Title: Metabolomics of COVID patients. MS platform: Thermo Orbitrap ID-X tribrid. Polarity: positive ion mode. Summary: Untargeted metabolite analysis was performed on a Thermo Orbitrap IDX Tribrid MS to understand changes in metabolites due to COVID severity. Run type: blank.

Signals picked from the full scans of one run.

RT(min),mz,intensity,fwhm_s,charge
3.86,84.960,1.4e7,2,-
3.93,84.960,1.3e7,4,-
3.98,84.960,1.4e7,6,-
4.06,163.977,2.1e7,114,-
4.08,116.986,4.5e6,2,-
4.09,84.960,1.4e7,3,-
4.12,116.986,4.8e6,2,-
4.14,84.960,1.4e7,5,-
4.17,116.986,5.0e6,4,-
4.17,118.979,3.6e6,7,-
4.19,84.960,1.4e7,2,-
4.20,84.960,1.4e7,2,-
4.22,131.951,4.3e6,3,-
4.24,84.960,1.4e7,2,-
4.28,134.959,3.8e6,7,-
4.30,84.960,1.4e7,4,-
4.30,118.979,3.6e6,11,-
4.39,116.986,5.2e6,15,-
4.40,84.960,1.4e7,4,-
4.42,118.979,3.9e6,4,-
4.43,84.960,1.4e7,2,-
4.47,84.960,1.4e7,4,-
4.51,118.979,3.7e6,2,-
4.53,84.960,1.4e7,4,-
4.53,149.961,4.5e6,15,-
4.53,131.951,4.4e6,8,-
4.54,84.960,1.4e7,2,-
4.54,118.979,3.9e6,3,-
4.57,163.977,2.3e7,43,-
4.57,84.960,1.5e7,3,-
4.57,118.979,4.4e6,2,-
4.61,84.960,1.4e7,1,-
4.62,116.986,5.7e6,11,-
4.63,84.960,1.2e7,2,-
4.65,84.960,1.5e7,2,-
4.66,84.960,1.4e7,1,-
4.67,118.979,4.2e6,5,-
4.68,84.960,1.5e7,4,-
4.70,131.951,4.0e6,2,-
4.72,149.961,4.2e6,3,-
4.73,84.960,1.4e7,2,1
4.76,131.951,4.3e6,10,-
4.79,84.960,1.3e7,2,-
4.80,116.986,5.4e6,3,-
4.81,118.979,4.3e6,3,-
4.82,84.960,1.4e7,3,-
4.83,149.961,4.1e6,19,-
4.85,84.960,1.4e7,3,-
4.85,116.986,5.9e6,8,-
4.87,116.986,5.4e6,2,-
4.89,84.960,1.4e7,2,-
4.93,84.960,1.3e7,2,-
4.94,84.960,1.4e7,1,-
4.95,84.960,1.4e7,2,-
4.95,118.979,4.8e6,2,-
4.96,84.960,1.4e7,2,-
4.98,116.986,6.1e6,5,-
5.00,84.960,1.4e7,2,-
5.01,116.986,6.0e6,4,-
5.01,131.951,4.2e6,13,-
5.02,84.960,1.4e7,2,-
5.04,118.979,4.7e6,2,-
5.05,118.979,4.8e6,2,-
5.07,84.960,1.5e7,2,-
5.14,84.960,1.4e7,5,-
5.14,104.964,3.6e6,3,-
5.14,131.951,4.1e6,3,-
5.16,84.960,1.3e7,2,-
5.16,118.979,5.1e6,4,-
5.17,84.960,1.5e7,5,-
5.17,116.986,6.4e6,9,-
5.25,84.960,1.4e7,2,-
5.29,84.960,1.4e7,2,-
5.30,104.964,3.5e6,2,-
5.31,84.960,1.5e7,3,-
5.31,116.986,6.6e6,7,-
5.31,118.979,5.5e6,2,-
5.34,84.960,1.4e7,2,-
5.34,118.979,5.4e6,2,-
5.37,84.960,1.5e7,4,-
5.37,118.979,5.4e6,2,-
5.37,131.951,4.3e6,6,-
5.38,149.961,3.6e6,3,-
5.38,104.964,3.5e6,4,-
5.39,118.979,5.7e6,4,-
5.40,134.959,4.8e6,25,-
5.43,84.960,1.5e7,4,-
5.45,149.961,3.5e6,13,-
5.46,84.960,1.4e7,3,-
5.46,116.986,6.1e6,2,-
5.50,84.960,1.5e7,4,-
5.50,118.979,5.7e6,6,-
5.51,116.986,6.2e6,2,-
5.55,84.960,1.6e7,2,-
5.55,131.951,4.1e6,7,-
5.55,104.964,3.5e6,2,-
5.56,84.960,1.4e7,2,-
5.56,104.964,3.6e6,8,-
5.58,84.960,1.5e7,3,-
5.59,116.986,6.9e6,7,-
